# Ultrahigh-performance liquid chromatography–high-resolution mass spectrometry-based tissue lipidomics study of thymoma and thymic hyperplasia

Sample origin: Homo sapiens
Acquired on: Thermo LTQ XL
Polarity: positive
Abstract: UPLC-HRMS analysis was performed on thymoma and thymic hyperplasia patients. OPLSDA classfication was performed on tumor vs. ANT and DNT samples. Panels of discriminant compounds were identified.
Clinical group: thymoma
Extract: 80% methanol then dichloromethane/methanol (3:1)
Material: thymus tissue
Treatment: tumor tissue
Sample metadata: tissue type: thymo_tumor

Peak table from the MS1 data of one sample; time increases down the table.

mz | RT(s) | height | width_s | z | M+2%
780.707 | 981 | 9.8e4 | 15 | 1 | -
897.746 | 981 | 2.1e4 | 8 | - | -
833.742 | 982 | 5.1e4 | 11 | - | -
910.783 | 982 | 1.9e4 | 9 | - | -
102.534 | 983 | 1.1e5 | 5 | - | -
102.645 | 983 | 6.2e4 | 5 | - | -
927.739 | 983 | 5.2e4 | 6 | 1 | 21
943.713 | 983 | 4.2e4 | 5 | 1 | -
951.820 | 983 | 2.8e4 | 7 | - | -
799.677 | 985 | 1.7e4 | 7 | - | -
768.707 | 986 | 1.1e5 | 7 | 1 | 13
867.684 | 986 | 8.8e4 | 6 | 1 | 12
825.694 | 986 | 5.9e4 | 7 | 1 | -
841.668 | 986 | 3.3e4 | 9 | 1 | -
1142.365 | 986 | 1.9e4 | 11 | 1 | 68
384.325 | 986 | 1.7e4 | 21 | - | -
851.710 | 987 | 1.5e5 | 5 | 1 | -
847.732 | 987 | 3.2e4 | 8 | - | -
198.160 | 987 | 3.1e4 | 4 | - | -
800.680 | 987 | 1.5e4 | 5 | - | -
904.763 | 988 | 1.8e4 | 15 | - | -
850.765 | 988 | 1.7e4 | 11 | - | -
200.031 | 988 | 2.0e4 | 7 | - | -
800.106 | 988 | 1.8e4 | 8 | - | -
917.797 | 988 | 1.7e4 | 14 | - | -
899.706 | 989 | 3.4e4 | 5 | - | -
899.911 | 989 | 2.6e4 | 8 | - | -
942.810 | 989 | 2.6e4 | 13 | - | -
872.982 | 989 | 2.5e4 | 7 | - | -
224.950 | 989 | 2.4e4 | 9 | - | -
899.681 | 989 | 2.4e4 | 10 | - | -
873.022 | 989 | 2.0e4 | 4 | - | -
873.038 | 989 | 2.0e4 | 4 | - | -
442.400 | 989 | 1.9e4 | 12 | - | -
273.494 | 989 | 1.8e4 | 15 | - | -
899.961 | 989 | 1.8e4 | 6 | - | -
873.940 | 989 | 1.8e4 | 5 | - | -
873.618 | 989 | 1.7e4 | 4 | - | -
283.742 | 990 | 8.2e4 | 13 | - | -
873.732 | 990 | 8.1e4 | 10 | 1 | -
899.840 | 990 | 7.6e4 | 9 | 1 | -
899.746 | 990 | 6.3e4 | 9 | 1 | -
218.196 | 990 | 6.0e4 | 9 | 2 | -
928.821 | 990 | 5.3e4 | 10 | 1 | -
914.789 | 990 | 4.4e4 | 6 | - | -
224.699 | 990 | 4.4e4 | 9 | 2 | -
846.806 | 990 | 3.8e4 | 4 | 1 | -
200.027 | 990 | 3.5e4 | 11 | - | -
429.468 | 990 | 3.2e4 | 4 | - | -
873.870 | 990 | 3.2e4 | 6 | - | -
218.446 | 990 | 3.2e4 | 9 | - | -
966.298 | 990 | 2.7e4 | 4 | - | -
855.748 | 990 | 2.5e4 | 5 | 1 | 49
846.703 | 990 | 2.2e4 | 11 | - | -
899.651 | 990 | 2.1e4 | 7 | - | -
873.582 | 990 | 1.6e4 | 7 | 3 | -
618.432 | 990 | 1.6e4 | 4 | - | -
879.729 | 991 | 5.0e4 | 16 | - | -
899.693 | 991 | 2.8e4 | 6 | - | -
873.154 | 991 | 1.9e4 | 7 | - | -
1043.837 | 991 | 1.7e4 | 13 | - | -
200.022 | 991 | 1.6e4 | 12 | - | -
315.528 | 991 | 1.6e4 | 4 | - | -
873.806 | 992 | 1.3e5 | 10 | 1 | -
898.712 | 992 | 6.0e4 | 8 | 1 | -
940.805 | 992 | 3.2e4 | 9 | 1 | -
338.333 | 992 | 2.2e4 | 18 | - | -
921.828 | 992 | 2.2e4 | 12 | - | -
873.102 | 992 | 1.8e4 | 6 | 2 | -
975.819 | 992 | 1.6e4 | 8 | - | -
911.788 | 992 | 1.5e4 | 10 | - | -
898.834 | 993 | 1.1e5 | 12 | 1 | 21
855.732 | 993 | 2.0e4 | 5 | - | -
218.139 | 993 | 1.9e4 | 19 | - | -
916.794 | 994 | 2.9e4 | 12 | - | -
894.812 | 994 | 2.6e4 | 13 | 1 | -
338.329 | 994 | 2.0e4 | 9 | - | -
928.793 | 994 | 1.5e4 | 6 | - | -
872.914 | 995 | 1.6e4 | 10 | - | -
915.793 | 995 | 1.7e4 | 14 | - | -
865.726 | 996 | 1.5e4 | 7 | - | -
214.090 | 997 | 1.9e4 | 27 | - | -
912.799 | 998 | 5.1e4 | 8 | - | -
384.336 | 998 | 3.6e4 | 22 | 1 | -
102.757 | 999 | 1.1e5 | 10 | - | -
782.723 | 999 | 7.6e4 | 14 | 1 | -
102.869 | 999 | 6.5e4 | 7 | - | -
929.754 | 1000 | 3.7e4 | 8 | 1 | 29
790.672 | 1000 | 2.3e4 | 15 | - | -
872.715 | 1000 | 2.1e4 | 4 | - | -
913.803 | 1001 | 3.2e4 | 9 | - | -
945.730 | 1001 | 2.4e4 | 10 | 1 | -
976.831 | 1001 | 1.8e4 | 11 | - | -
100.202 | 1002 | 6.0e4 | 6 | - | -
666.617 | 1002 | 2.0e4 | 4 | - | -
384.357 | 1003 | 4.6e4 | 10 | - | -
384.337 | 1003 | 4.0e4 | 21 | - | -
854.729 | 1003 | 4.6e4 | 18 | - | -
827.710 | 1003 | 4.0e4 | 4 | 1 | -
843.685 | 1003 | 2.2e4 | 10 | - | -
848.818 | 1004 | 4.6e4 | 5 | - | -
874.714 | 1005 | 7.0e4 | 13 | - | -
874.677 | 1005 | 6.2e4 | 6 | 1 | -
200.028 | 1005 | 5.7e4 | 5 | - | -
900.720 | 1005 | 4.8e4 | 7 | 1 | -
958.879 | 1005 | 1.6e4 | 11 | - | -
212.196 | 1005 | 1.6e4 | 12 | - | -
901.848 | 1006 | 1.5e5 | 3 | 1 | -
901.757 | 1006 | 1.0e5 | 5 | 1 | -
875.874 | 1006 | 5.2e4 | 11 | - | -
849.805 | 1006 | 5.0e4 | 8 | - | -
849.737 | 1006 | 4.5e4 | 6 | - | -
875.652 | 1006 | 3.3e4 | 4 | - | -
875.973 | 1006 | 3.2e4 | 6 | - | -
901.892 | 1006 | 2.6e4 | 10 | - | -
874.532 | 1006 | 2.2e4 | 5 | - | -
857.764 | 1006 | 2.1e4 | 7 | - | -
221.916 | 1006 | 2.0e4 | 7 | - | -
339.333 | 1006 | 2.0e4 | 11 | - | -
218.825 | 1006 | 1.7e4 | 7 | - | -
896.717 | 1007 | 1.4e5 | 16 | 1 | -
198.155 | 1007 | 7.0e4 | 11 | - | -
218.700 | 1007 | 6.8e4 | 9 | - | -
904.809 | 1007 | 6.7e4 | 7 | - | -
875.915 | 1007 | 4.4e4 | 6 | - | -
225.203 | 1007 | 4.1e4 | 9 | 2 | -
930.837 | 1007 | 4.0e4 | 14 | - | -
218.950 | 1007 | 3.5e4 | 9 | - | -
918.809 | 1007 | 3.3e4 | 15 | 1 | -
901.717 | 1007 | 3.1e4 | 9 | - | -
273.494 | 1007 | 3.1e4 | 7 | - | -
901.880 | 1007 | 2.9e4 | 11 | - | -
1045.851 | 1007 | 2.8e4 | 11 | 1 | -
225.454 | 1007 | 2.7e4 | 9 | - | -
901.661 | 1007 | 2.3e4 | 6 | - | -
853.726 | 1008 | 9.8e4 | 18 | - | -
200.024 | 1008 | 5.4e4 | 6 | - | -
869.700 | 1008 | 4.2e4 | 18 | - | -
966.381 | 1008 | 2.9e4 | 7 | - | -
338.334 | 1008 | 2.7e4 | 8 | - | -
874.548 | 1008 | 2.5e4 | 8 | - | -
856.774 | 1008 | 2.5e4 | 8 | 1 | 60
875.108 | 1008 | 1.8e4 | 9 | 2 | -
875.643 | 1008 | 1.6e4 | 8 | 3 | -
874.862 | 1009 | 8.0e4 | 11 | - | -
875.724 | 1009 | 5.8e4 | 11 | - | -
916.806 | 1009 | 3.1e4 | 11 | - | -
874.589 | 1009 | 3.1e4 | 6 | 3 | -
198.157 | 1010 | 6.4e4 | 4 | - | -
904.826 | 1010 | 5.3e4 | 11 | - | -
874.980 | 1010 | 3.2e4 | 8 | 1 | -
338.329 | 1010 | 3.0e4 | 8 | - | -
882.751 | 1010 | 1.6e4 | 13 | - | -
921.729 | 1011 | 1.4e5 | 16 | 1 | -
870.703 | 1011 | 3.0e4 | 18 | - | -
875.029 | 1011 | 2.1e4 | 7 | - | -
917.810 | 1011 | 2.3e4 | 16 | - | -
102.981 | 1012 | 5.6e4 | 11 | - | -
875.856 | 1012 | 2.6e4 | 7 | - | -
944.826 | 1012 | 2.4e4 | 11 | - | -
900.707 | 1012 | 1.7e4 | 5 | - | -
338.333 | 1013 | 1.8e4 | 4 | - | -
848.729 | 1014 | 2.8e4 | 16 | - | -
952.831 | 1015 | 1.6e5 | 10 | 1 | -
810.754 | 1015 | 1.2e5 | 11 | 1 | -
979.851 | 1015 | 1.6e4 | 9 | - | -
914.814 | 1016 | 6.8e4 | 12 | 1 | -
874.733 | 1016 | 4.5e4 | 4 | 1 | -
573.445 | 1016 | 1.6e4 | 11 | - | -
901.779 | 1017 | 4.0e4 | 6 | - | -
384.358 | 1017 | 3.9e4 | 30 | 1 | -
130.086 | 1017 | 1.6e4 | 16 | - | -
931.771 | 1018 | 1.9e4 | 12 | 1 | -
893.755 | 1018 | 1.6e4 | 5 | - | -
978.846 | 1018 | 1.5e4 | 12 | - | -
920.825 | 1021 | 1.8e4 | 21 | - | -
946.842 | 1021 | 1.6e4 | 12 | - | -
102.091 | 1022 | 1.3e5 | 206 | - | -
923.744 | 1022 | 1.2e5 | 15 | 1 | -
877.765 | 1022 | 9.7e4 | 9 | 1 | -
903.779 | 1022 | 6.1e4 | 7 | 1 | -
198.156 | 1022 | 5.5e4 | 12 | - | -
103.205 | 1022 | 5.1e4 | 6 | - | -
219.203 | 1022 | 4.2e4 | 9 | - | -
200.029 | 1022 | 3.9e4 | 10 | - | -
225.707 | 1022 | 2.5e4 | 12 | - | -
219.454 | 1022 | 2.3e4 | 10 | - | -
876.588 | 1022 | 2.1e4 | 4 | 3 | -
338.330 | 1022 | 2.0e4 | 12 | - | -
800.105 | 1022 | 1.9e4 | 12 | - | -
944.842 | 1022 | 1.9e4 | 8 | - | -
956.861 | 1022 | 1.8e4 | 11 | - | -
906.826 | 1023 | 4.7e4 | 11 | - | -
877.884 | 1023 | 4.3e4 | 4 | - | -
429.511 | 1023 | 2.2e4 | 11 | - | -
966.394 | 1023 | 1.8e4 | 12 | - | -
933.787 | 1023 | 1.7e4 | 16 | 1 | -
618.495 | 1023 | 1.6e4 | 11 | - | -
876.845 | 1024 | 1.1e5 | 12 | 1 | 21
876.728 | 1024 | 6.0e4 | 7 | 1 | -
